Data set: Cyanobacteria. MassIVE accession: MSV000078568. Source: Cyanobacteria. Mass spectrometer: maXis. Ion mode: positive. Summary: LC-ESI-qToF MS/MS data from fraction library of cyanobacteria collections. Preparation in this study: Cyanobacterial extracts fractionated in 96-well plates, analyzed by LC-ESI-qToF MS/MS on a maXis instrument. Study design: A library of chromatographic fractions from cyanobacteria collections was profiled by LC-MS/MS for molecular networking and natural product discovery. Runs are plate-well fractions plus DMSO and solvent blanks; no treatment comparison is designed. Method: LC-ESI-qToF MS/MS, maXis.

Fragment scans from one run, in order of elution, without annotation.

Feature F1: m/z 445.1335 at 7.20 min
221.135 / 5%, 340.144 / 100%, 341.147 / 28%, 342.153 / 11%, 369.313 / 5%, 385.234 / 4%, 442.229 / 7%, 442.313 / 6%, 443.297 / 5%, 443.331 / 7%

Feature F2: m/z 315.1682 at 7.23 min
123.056 / 59%, 175.012 / 58%, 219.133 / 58%, 235.914 / 57%, 239.109 / 80%, 241.179 / 54%, 273.919 / 69%, 300.200 / 56%, 313.206 / 100%, 313.259 / 56%

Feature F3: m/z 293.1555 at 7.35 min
132.991 / 25%, 142.121 / 56%, 143.051 / 24%, 149.021 / 62%, 158.976 / 33%, 160.132 / 100%, 204.937 / 27%, 226.947 / 33%, 273.220 / 35%, 291.093 / 25%

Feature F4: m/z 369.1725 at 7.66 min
165.130 / 4%, 171.120 / 4%, 187.063 / 4%, 215.179 / 5%, 269.222 / 10%, 288.238 / 4%, 301.141 / 4%, 309.218 / 100%, 310.222 / 20%, 345.204 / 8%

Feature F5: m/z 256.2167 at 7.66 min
112.966 / 62%, 121.099 / 78%, 133.093 / 82%, 152.952 / 83%, 173.085 / 68%, 195.916 / 68%, 205.194 / 100%, 213.925 / 48%, 234.936 / 75%

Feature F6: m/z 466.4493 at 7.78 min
129.998 / 60%, 214.923 / 53%, 226.953 / 57%, 256.109 / 53%, 281.885 / 49%, 298.159 / 49%, 330.904 / 60%, 364.187 / 49%, 463.294 / 100%, 464.293 / 57%

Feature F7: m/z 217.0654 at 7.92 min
128.949 / 68%, 140.935 / 64%, 159.114 / 67%, 185.125 / 49%, 193.083 / 78%, 201.073 / 59%, 204.963 / 46%, 215.088 / 100%, 215.120 / 67%, 215.264 / 70%

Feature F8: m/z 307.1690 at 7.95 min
107.004 / 11%, 245.117 / 15%, 249.150 / 10%, 253.792 / 15%, 255.132 / 10%, 259.256 / 11%, 268.906 / 10%, 272.869 / 11%, 282.868 / 13%, 305.157 / 100%

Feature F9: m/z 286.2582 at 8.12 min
122.950 / 37%, 146.116 / 41%, 158.152 / 45%, 165.107 / 40%, 193.193 / 44%, 201.081 / 38%, 215.051 / 40%, 220.933 / 47%, 244.021 / 46%, 284.297 / 100%

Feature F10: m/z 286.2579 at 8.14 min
131.977 / 24%, 135.114 / 31%, 173.137 / 30%, 175.149 / 27%, 220.936 / 44%, 241.000 / 29%, 269.190 / 25%, 269.245 / 32%, 284.295 / 100%, 284.322 / 51%

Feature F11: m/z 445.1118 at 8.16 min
133.088 / 64%, 220.925 / 70%, 226.952 / 66%, 243.108 / 83%, 254.986 / 66%, 319.101 / 70%, 341.027 / 71%, 357.134 / 70%, 360.856 / 66%, 443.305 / 100%

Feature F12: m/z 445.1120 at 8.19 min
241.102 / 90%, 242.002 / 88%, 290.134 / 88%, 341.215 / 88%, 383.194 / 100%, 385.238 / 77%, 399.286 / 80%, 442.272 / 77%, 442.744 / 92%, 443.270 / 92%

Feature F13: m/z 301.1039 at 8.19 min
105.068 / 15%, 115.055 / 20%, 117.071 / 14%, 145.065 / 27%, 165.072 / 13%, 180.098 / 8%, 181.064 / 12%, 194.072 / 12%, 223.110 / 100%, 224.114 / 33%

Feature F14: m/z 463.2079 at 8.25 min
194.934 / 69%, 242.287 / 73%, 256.963 / 93%, 363.218 / 71%, 377.751 / 78%, 377.860 / 78%, 405.237 / 73%, 426.206 / 76%, 431.278 / 100%, 461.165 / 93%

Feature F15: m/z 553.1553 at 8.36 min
82.006 / 33%, 163.922 / 34%, 243.938 / 31%, 287.141 / 29%, 331.184 / 30%, 377.257 / 29%, 418.057 / 29%, 419.173 / 42%, 476.905 / 32%, 551.358 / 100%

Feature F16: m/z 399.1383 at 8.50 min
152.069 / 80%, 156.137 / 82%, 199.080 / 100%, 215.881 / 70%, 245.875 / 86%, 262.918 / 68%, 312.020 / 86%, 314.105 / 68%, 337.227 / 77%, 397.263 / 70%

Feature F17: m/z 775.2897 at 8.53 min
226.946 / 17%, 243.950 / 10%, 315.319 / 8%, 399.209 / 100%, 400.212 / 39%, 401.207 / 10%, 424.896 / 10%, 692.994 / 9%, 771.488 / 12%, 772.484 / 15%

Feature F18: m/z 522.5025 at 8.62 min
113.119 / 79%, 179.063 / 83%, 184.886 / 100%, 405.361 / 79%, 421.061 / 80%, 439.242 / 83%, 477.340 / 80%, 503.294 / 79%, 520.296 / 88%, 520.644 / 80%

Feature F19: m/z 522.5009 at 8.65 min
153.053 / 85%, 226.953 / 76%, 270.324 / 81%, 315.814 / 89%, 389.374 / 81%, 518.838 / 81%, 519.232 / 81%, 519.332 / 100%, 520.298 / 80%, 520.573 / 91%

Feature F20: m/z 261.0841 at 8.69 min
169.947 / 53%, 174.993 / 32%, 191.069 / 36%, 192.941 / 38%, 221.893 / 33%, 245.067 / 35%, 258.275 / 41%, 259.078 / 100%, 259.119 / 77%, 259.280 / 43%

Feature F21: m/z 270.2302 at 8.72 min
135.000 / 47%, 156.109 / 49%, 158.114 / 57%, 158.959 / 59%, 193.121 / 46%, 200.202 / 51%, 201.872 / 54%, 207.217 / 57%, 229.225 / 100%

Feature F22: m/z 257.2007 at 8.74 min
103.076 / 88%, 111.115 / 57%, 117.091 / 100%, 148.124 / 44%, 153.127 / 43%, 173.153 / 50%, 181.157 / 53%, 187.169 / 54%, 214.054 / 44%, 216.211 / 40%

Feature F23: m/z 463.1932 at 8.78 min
214.159 / 100%, 329.183 / 75%, 379.157 / 74%, 425.159 / 87%, 426.728 / 72%, 442.196 / 74%, 443.163 / 74%, 456.816 / 79%, 460.366 / 72%, 461.182 / 84%

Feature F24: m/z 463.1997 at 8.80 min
218.918 / 79%, 246.874 / 87%, 253.159 / 87%, 389.720 / 92%, 424.175 / 81%, 426.210 / 100%, 427.226 / 81%, 441.987 / 100%, 461.157 / 96%, 461.255 / 96%

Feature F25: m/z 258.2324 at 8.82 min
149.107 / 83%, 217.889 / 100%, 233.091 / 78%, 238.918 / 61%, 256.306 / 88%

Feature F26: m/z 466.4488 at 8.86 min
127.040 / 27%, 171.116 / 25%, 242.284 / 23%, 264.981 / 24%, 327.921 / 23%, 375.843 / 25%, 459.286 / 28%, 463.277 / 78%, 463.776 / 100%, 464.302 / 23%

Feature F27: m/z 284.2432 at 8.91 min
129.993 / 77%, 153.127 / 78%, 186.142 / 80%, 187.186 / 78%, 212.151 / 80%, 224.238 / 71%, 243.140 / 100%, 247.242 / 93%, 266.261 / 83%, 282.274 / 93%

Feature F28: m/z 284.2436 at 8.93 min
107.086 / 39%, 123.861 / 42%, 131.085 / 40%, 135.120 / 41%, 151.145 / 37%, 153.128 / 41%, 209.202 / 38%, 223.238 / 39%, 265.259 / 100%, 282.209 / 48%

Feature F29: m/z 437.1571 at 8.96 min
127.154 / 70%, 135.005 / 71%, 253.123 / 68%, 278.908 / 78%, 293.213 / 70%, 369.944 / 83%, 403.208 / 68%, 434.302 / 100%, 435.201 / 100%, 435.309 / 83%

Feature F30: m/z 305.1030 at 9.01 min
92.026 / 64%, 171.137 / 73%, 227.061 / 80%, 267.902 / 68%, 269.194 / 66%, 269.899 / 92%, 285.149 / 64%, 303.103 / 100%, 303.141 / 41%, 303.273 / 61%

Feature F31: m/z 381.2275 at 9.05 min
107.084 / 59%, 155.076 / 97%, 215.053 / 56%, 226.949 / 71%, 229.960 / 65%, 244.939 / 79%, 269.804 / 75%, 357.736 / 69%, 379.203 / 100%, 379.246 / 60%

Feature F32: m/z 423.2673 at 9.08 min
133.088 / 55%, 216.923 / 43%, 226.959 / 57%, 290.958 / 49%, 318.248 / 43%, 409.317 / 56%, 409.736 / 45%, 417.759 / 41%, 420.239 / 47%, 421.216 / 100%

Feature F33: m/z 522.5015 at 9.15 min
248.858 / 37%, 270.313 / 100%, 379.293 / 43%, 401.229 / 56%, 429.256 / 37%, 467.986 / 53%, 485.795 / 49%, 497.711 / 38%, 519.319 / 40%, 520.576 / 63%

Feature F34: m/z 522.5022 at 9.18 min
123.078 / 30%, 157.090 / 29%, 232.060 / 30%, 288.921 / 30%, 320.867 / 37%, 456.860 / 29%, 459.274 / 32%, 484.432 / 29%, 510.737 / 29%, 520.578 / 100%

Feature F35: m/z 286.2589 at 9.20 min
140.907 / 45%, 201.160 / 41%, 220.936 / 39%, 238.934 / 41%, 243.155 / 46%, 244.167 / 39%, 245.886 / 43%, 262.025 / 41%, 284.296 / 100%, 284.325 / 44%

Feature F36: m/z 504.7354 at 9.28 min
146.073 / 36%, 185.889 / 35%, 235.966 / 38%, 247.200 / 40%, 288.914 / 40%, 292.981 / 36%, 369.313 / 100%, 373.174 / 35%, 472.257 / 41%, 502.336 / 48%

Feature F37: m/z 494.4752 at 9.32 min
119.079 / 43%, 224.116 / 55%, 226.952 / 100%, 242.285 / 47%, 288.920 / 71%, 294.939 / 44%, 339.987 / 52%, 362.931 / 67%, 492.314 / 46%, 492.780 / 56%

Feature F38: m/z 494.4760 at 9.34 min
226.952 / 100%, 242.283 / 51%, 288.918 / 57%, 289.909 / 43%, 355.221 / 43%, 362.927 / 47%, 386.234 / 50%, 395.172 / 44%, 447.917 / 58%, 492.548 / 59%

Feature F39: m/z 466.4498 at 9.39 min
127.145 / 45%, 211.244 / 47%, 243.950 / 49%, 265.967 / 67%, 359.107 / 45%, 376.306 / 51%, 407.017 / 45%, 409.204 / 45%, 463.292 / 100%, 463.789 / 89%

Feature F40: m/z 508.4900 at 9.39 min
249.143 / 58%, 256.300 / 54%, 270.311 / 49%, 301.096 / 51%, 308.892 / 49%, 340.906 / 61%, 483.175 / 66%, 483.345 / 61%, 505.228 / 52%, 505.273 / 100%

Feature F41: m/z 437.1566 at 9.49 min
184.890 / 77%, 220.937 / 52%, 252.870 / 62%, 256.956 / 60%, 288.140 / 63%, 300.964 / 60%, 380.871 / 78%, 419.375 / 52%, 434.300 / 100%, 435.238 / 100%

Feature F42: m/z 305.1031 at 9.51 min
129.990 / 65%, 152.983 / 48%, 189.090 / 49%, 203.109 / 51%, 215.176 / 67%, 238.912 / 49%, 245.905 / 61%, 270.886 / 56%, 287.232 / 49%, 303.111 / 100%

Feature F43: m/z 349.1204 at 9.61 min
188.102 / 97%, 265.124 / 79%, 269.187 / 83%, 294.137 / 72%, 312.365 / 100%, 319.322 / 76%, 341.362 / 90%, 345.792 / 76%, 346.155 / 74%, 347.168 / 98%

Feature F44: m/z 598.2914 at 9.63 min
226.956 / 31%, 254.144 / 19%, 363.935 / 25%, 405.937 / 17%, 430.917 / 22%, 457.300 / 20%, 540.917 / 17%, 595.382 / 100%, 595.907 / 44%, 596.376 / 36%

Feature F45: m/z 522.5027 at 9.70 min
184.889 / 54%, 226.947 / 32%, 292.903 / 31%, 451.823 / 32%, 457.259 / 32%, 485.293 / 36%, 518.734 / 34%, 519.341 / 36%, 520.316 / 30%, 520.582 / 100%

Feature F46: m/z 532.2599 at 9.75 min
326.999 / 38%, 465.198 / 44%, 495.271 / 40%, 516.261 / 38%, 521.883 / 37%, 522.368 / 42%, 529.313 / 76%, 529.407 / 44%, 529.810 / 100%, 530.383 / 51%

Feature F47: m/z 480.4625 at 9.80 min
210.115 / 79%, 276.942 / 81%, 404.292 / 75%, 422.389 / 66%, 442.313 / 72%, 471.877 / 72%, 477.179 / 90%, 477.318 / 100%, 477.536 / 71%, 478.354 / 71%

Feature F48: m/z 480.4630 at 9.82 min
156.032 / 64%, 228.261 / 75%, 242.283 / 77%, 294.140 / 100%, 364.897 / 75%, 381.333 / 72%, 424.367 / 70%, 477.230 / 92%, 478.329 / 69%, 478.375 / 77%

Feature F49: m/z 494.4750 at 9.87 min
156.134 / 27%, 226.953 / 88%, 287.877 / 31%, 288.928 / 40%, 375.211 / 28%, 455.315 / 28%, 463.284 / 30%, 463.767 / 34%, 492.312 / 73%, 492.551 / 100%

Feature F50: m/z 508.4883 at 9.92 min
158.961 / 55%, 226.948 / 71%, 242.283 / 50%, 256.299 / 49%, 281.056 / 48%, 306.891 / 100%, 309.035 / 66%, 326.344 / 50%, 377.148 / 57%, 505.317 / 54%

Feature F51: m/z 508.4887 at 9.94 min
166.093 / 72%, 184.894 / 57%, 197.972 / 69%, 256.300 / 72%, 284.265 / 71%, 343.136 / 75%, 421.142 / 57%, 421.236 / 76%, 506.486 / 100%, 506.544 / 65%

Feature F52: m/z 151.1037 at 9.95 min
61.891 / 10%, 115.960 / 9%, 120.093 / 15%, 121.088 / 24%, 121.108 / 12%, 126.966 / 10%, 134.097 / 34%, 135.105 / 100%, 148.112 / 11%

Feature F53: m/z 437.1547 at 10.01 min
161.974 / 68%, 199.127 / 70%, 252.870 / 65%, 320.866 / 100%, 321.871 / 88%, 359.398 / 67%, 434.218 / 74%, 434.286 / 91%, 434.749 / 78%, 435.196 / 83%

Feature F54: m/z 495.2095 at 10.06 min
158.965 / 42%, 226.951 / 100%, 294.934 / 29%, 325.669 / 21%, 362.924 / 34%, 463.789 / 21%, 492.550 / 44%, 493.230 / 29%, 493.312 / 32%, 493.551 / 22%

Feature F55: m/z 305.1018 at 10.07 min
195.060 / 65%, 238.917 / 94%, 243.937 / 62%, 265.156 / 77%, 303.104 / 88%, 303.142 / 100%

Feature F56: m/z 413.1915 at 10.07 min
162.096 / 58%, 193.052 / 73%, 210.987 / 48%, 246.068 / 64%, 301.140 / 75%, 343.199 / 57%, 343.933 / 51%, 397.189 / 72%, 410.216 / 60%, 411.473 / 100%

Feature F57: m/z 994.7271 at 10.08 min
90.976 / 9%, 226.955 / 22%, 362.941 / 9%, 439.092 / 9%, 473.331 / 9%, 520.588 / 14%, 522.596 / 100%, 523.600 / 68%, 524.600 / 12%, 869.299 / 9%

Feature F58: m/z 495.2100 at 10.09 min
158.964 / 18%, 226.953 / 100%, 288.917 / 16%, 294.940 / 18%, 362.936 / 26%, 455.314 / 32%, 463.270 / 21%, 492.543 / 24%, 492.795 / 18%, 493.558 / 19%

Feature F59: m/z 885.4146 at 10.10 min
226.953 / 16%, 411.496 / 11%, 413.269 / 39%, 414.271 / 11%, 430.917 / 10%, 494.565 / 16%, 495.300 / 100%, 496.302 / 42%, 497.308 / 19%, 882.549 / 11%

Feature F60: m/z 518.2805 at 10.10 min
249.081 / 32%, 270.314 / 50%, 271.317 / 33%, 361.194 / 75%, 417.256 / 47%, 430.920 / 36%, 451.376 / 99%, 452.387 / 42%, 473.319 / 100%, 516.385 / 33%

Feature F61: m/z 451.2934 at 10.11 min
162.905 / 38%, 173.085 / 43%, 261.237 / 46%, 305.144 / 37%, 336.968 / 38%, 385.142 / 45%, 413.262 / 100%, 448.223 / 37%, 448.255 / 41%, 449.194 / 55%

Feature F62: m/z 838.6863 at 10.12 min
158.964 / 16%, 226.954 / 100%, 227.010 / 13%, 362.926 / 14%, 413.264 / 49%, 430.919 / 24%, 451.378 / 24%, 566.892 / 22%, 702.860 / 19%, 770.862 / 18%

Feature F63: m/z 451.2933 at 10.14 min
141.127 / 49%, 243.950 / 49%, 320.183 / 49%, 340.939 / 53%, 364.757 / 49%, 385.242 / 48%, 413.270 / 100%, 419.258 / 54%, 448.224 / 50%, 451.293 / 52%

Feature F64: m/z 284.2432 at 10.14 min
123.118 / 100%, 172.988 / 84%, 193.008 / 78%, 217.111 / 91%, 230.876 / 93%, 282.275 / 84%

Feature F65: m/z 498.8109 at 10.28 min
158.964 / 18%, 184.889 / 10%, 199.102 / 11%, 226.953 / 100%, 332.852 / 10%, 362.923 / 21%, 438.351 / 12%, 468.258 / 10%, 496.576 / 14%, 497.234 / 11%

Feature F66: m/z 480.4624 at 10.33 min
265.964 / 71%, 311.201 / 54%, 364.905 / 54%, 436.036 / 66%, 441.291 / 100%, 441.343 / 60%, 477.222 / 55%, 477.789 / 56%, 478.508 / 68%, 478.727 / 79%

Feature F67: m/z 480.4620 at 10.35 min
168.055 / 63%, 210.124 / 59%, 242.256 / 77%, 256.296 / 70%, 340.186 / 63%, 425.988 / 67%, 433.376 / 59%, 441.302 / 100%, 446.778 / 59%, 478.301 / 99%

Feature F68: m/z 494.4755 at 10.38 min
226.952 / 100%, 242.277 / 55%, 362.929 / 34%, 427.281 / 47%, 455.318 / 34%, 456.310 / 36%, 491.309 / 53%, 492.303 / 46%, 492.551 / 56%, 492.741 / 40%

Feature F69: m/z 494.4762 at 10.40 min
226.950 / 100%, 270.304 / 28%, 294.939 / 35%, 362.919 / 29%, 427.278 / 42%, 463.276 / 35%, 491.260 / 32%, 491.293 / 29%, 492.295 / 30%, 492.544 / 70%

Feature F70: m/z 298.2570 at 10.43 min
175.109 / 60%, 184.890 / 100%, 185.878 / 51%, 233.900 / 49%, 253.798 / 65%, 283.180 / 37%

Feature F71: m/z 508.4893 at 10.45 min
144.076 / 66%, 256.298 / 81%, 270.310 / 89%, 284.299 / 70%, 306.894 / 93%, 407.219 / 70%, 441.294 / 100%, 466.880 / 69%, 498.315 / 74%, 506.563 / 77%

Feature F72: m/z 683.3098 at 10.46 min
226.951 / 100%, 227.961 / 47%, 265.954 / 43%, 359.874 / 44%, 407.268 / 36%, 548.797 / 38%, 611.341 / 41%, 613.354 / 54%, 619.432 / 41%, 681.403 / 45%

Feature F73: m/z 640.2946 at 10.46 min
150.130 / 68%, 151.129 / 62%, 158.969 / 84%, 221.073 / 60%, 226.952 / 66%, 239.091 / 63%, 283.264 / 100%, 330.898 / 75%, 570.306 / 84%, 579.908 / 68%

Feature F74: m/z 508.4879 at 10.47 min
188.110 / 69%, 227.129 / 77%, 260.754 / 77%, 265.966 / 94%, 327.215 / 73%, 437.224 / 72%, 441.300 / 100%, 442.167 / 72%, 445.185 / 73%, 506.553 / 90%

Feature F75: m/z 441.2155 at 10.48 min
167.038 / 50%, 240.018 / 41%, 252.877 / 44%, 271.159 / 48%, 371.159 / 42%, 416.260 / 46%, 419.381 / 46%, 438.251 / 100%, 438.755 / 50%, 439.243 / 94%

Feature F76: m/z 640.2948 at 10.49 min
160.970 / 42%, 175.115 / 41%, 203.070 / 46%, 226.952 / 48%, 265.964 / 50%, 283.257 / 100%, 284.262 / 47%, 404.933 / 53%, 569.315 / 93%, 620.691 / 42%

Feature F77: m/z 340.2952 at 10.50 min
88.080 / 100%, 203.025 / 75%, 224.894 / 84%, 229.095 / 90%, 270.972 / 75%, 271.123 / 90%, 311.170 / 80%, 338.111 / 69%, 338.137 / 73%

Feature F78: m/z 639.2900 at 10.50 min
127.033 / 51%, 226.953 / 100%, 265.962 / 50%, 362.936 / 65%, 436.830 / 52%, 492.542 / 49%, 569.310 / 94%, 570.357 / 53%, 588.890 / 49%, 637.470 / 60%

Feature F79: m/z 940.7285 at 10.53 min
226.954 / 37%, 265.964 / 8%, 360.912 / 8%, 385.175 / 7%, 430.911 / 7%, 495.839 / 7%, 522.595 / 100%, 523.600 / 73%, 524.595 / 10%, 525.393 / 8%

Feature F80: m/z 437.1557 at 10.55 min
133.083 / 40%, 184.901 / 38%, 252.872 / 59%, 300.967 / 42%, 320.864 / 53%, 371.162 / 100%, 406.226 / 37%, 429.292 / 41%, 434.286 / 62%, 435.287 / 38%

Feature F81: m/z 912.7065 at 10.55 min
158.963 / 14%, 226.954 / 12%, 265.965 / 11%, 362.926 / 23%, 430.911 / 12%, 441.295 / 9%, 494.563 / 100%, 495.569 / 93%, 496.566 / 13%, 741.868 / 10%

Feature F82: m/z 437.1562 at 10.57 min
171.002 / 54%, 184.892 / 100%, 200.030 / 61%, 233.070 / 54%, 315.174 / 49%, 320.856 / 53%, 369.087 / 55%, 401.264 / 54%, 421.065 / 52%, 434.127 / 49%

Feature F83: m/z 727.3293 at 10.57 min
132.980 / 69%, 158.956 / 65%, 226.954 / 100%, 311.195 / 72%, 320.857 / 77%, 327.230 / 65%, 330.271 / 82%, 592.811 / 69%, 668.384 / 69%, 724.448 / 69%

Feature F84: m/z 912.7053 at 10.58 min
158.962 / 9%, 226.950 / 19%, 435.899 / 6%, 441.296 / 11%, 494.568 / 100%, 495.569 / 43%, 496.573 / 12%, 523.619 / 6%, 608.879 / 6%, 705.905 / 6%

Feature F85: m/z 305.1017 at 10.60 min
140.968 / 35%, 258.058 / 34%, 259.031 / 45%, 266.135 / 41%, 303.110 / 63%, 303.136 / 100%

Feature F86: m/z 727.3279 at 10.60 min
158.968 / 69%, 226.952 / 59%, 252.881 / 68%, 309.174 / 51%, 311.183 / 76%, 320.879 / 87%, 592.808 / 79%, 594.878 / 44%, 686.428 / 100%, 724.149 / 82%

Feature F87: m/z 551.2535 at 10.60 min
111.041 / 33%, 127.037 / 33%, 252.880 / 34%, 463.244 / 34%, 481.258 / 100%, 482.265 / 40%, 503.249 / 46%, 503.324 / 35%, 549.304 / 35%, 549.386 / 34%

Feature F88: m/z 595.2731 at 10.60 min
176.024 / 40%, 226.949 / 42%, 252.880 / 55%, 425.225 / 43%, 496.889 / 41%, 513.231 / 41%, 524.820 / 51%, 525.279 / 100%, 563.358 / 40%, 593.358 / 41%

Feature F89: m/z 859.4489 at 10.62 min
158.965 / 3%, 226.952 / 4%, 315.151 / 3%, 362.926 / 2%, 438.501 / 4%, 439.505 / 3%, 441.296 / 100%, 442.299 / 33%, 443.301 / 11%

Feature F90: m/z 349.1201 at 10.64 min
239.152 / 100%, 329.223 / 89%, 347.171 / 85%, 347.255 / 74%

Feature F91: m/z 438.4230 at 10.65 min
96.917 / 93%, 123.098 / 93%, 172.013 / 89%, 185.113 / 89%, 304.997 / 94%, 324.900 / 100%, 371.169 / 96%, 372.889 / 87%, 400.001 / 94%, 435.246 / 87%

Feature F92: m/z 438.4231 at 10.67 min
149.022 / 72%, 186.231 / 69%, 226.956 / 85%, 268.962 / 89%, 319.073 / 65%, 371.167 / 66%, 374.240 / 72%, 392.953 / 66%, 436.270 / 100%, 436.511 / 88%

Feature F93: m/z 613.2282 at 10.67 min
135.008 / 46%, 158.961 / 71%, 270.989 / 46%, 293.265 / 59%, 357.270 / 63%, 362.927 / 54%, 404.925 / 51%, 551.327 / 47%, 572.646 / 48%, 611.350 / 100%

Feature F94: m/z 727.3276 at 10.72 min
158.964 / 78%, 184.108 / 59%, 226.952 / 100%, 244.164 / 66%, 311.194 / 61%, 419.922 / 65%, 592.807 / 61%, 685.437 / 78%, 724.747 / 61%, 725.454 / 97%

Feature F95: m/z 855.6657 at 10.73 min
226.950 / 13%, 315.158 / 5%, 323.088 / 4%, 438.500 / 40%, 439.511 / 17%, 439.651 / 4%, 441.296 / 100%, 442.297 / 19%, 583.880 / 5%, 584.989 / 4%

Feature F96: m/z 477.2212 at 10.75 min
120.988 / 65%, 121.012 / 59%, 176.061 / 61%, 270.308 / 60%, 270.971 / 65%, 459.283 / 59%, 460.286 / 60%, 475.297 / 100%, 475.507 / 59%, 477.226 / 90%

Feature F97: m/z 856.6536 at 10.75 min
178.824 / 5%, 226.951 / 17%, 265.962 / 5%, 362.921 / 6%, 438.503 / 37%, 439.503 / 12%, 441.297 / 100%, 442.303 / 27%, 443.301 / 8%, 494.559 / 5%

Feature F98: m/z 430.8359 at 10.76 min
158.964 / 27%, 159.974 / 8%, 165.168 / 9%, 226.952 / 100%, 228.955 / 16%, 320.867 / 8%, 362.928 / 9%, 368.808 / 9%, 429.276 / 10%, 429.315 / 32%

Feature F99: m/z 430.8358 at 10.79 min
158.964 / 31%, 167.030 / 6%, 226.951 / 100%, 228.959 / 6%, 311.294 / 8%, 362.924 / 7%, 415.254 / 8%, 428.276 / 12%, 429.166 / 6%, 429.316 / 20%

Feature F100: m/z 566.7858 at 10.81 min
158.963 / 48%, 226.952 / 100%, 265.958 / 12%, 294.937 / 40%, 362.924 / 74%, 363.924 / 23%, 430.176 / 12%, 430.915 / 48%, 559.384 / 12%, 564.643 / 15%
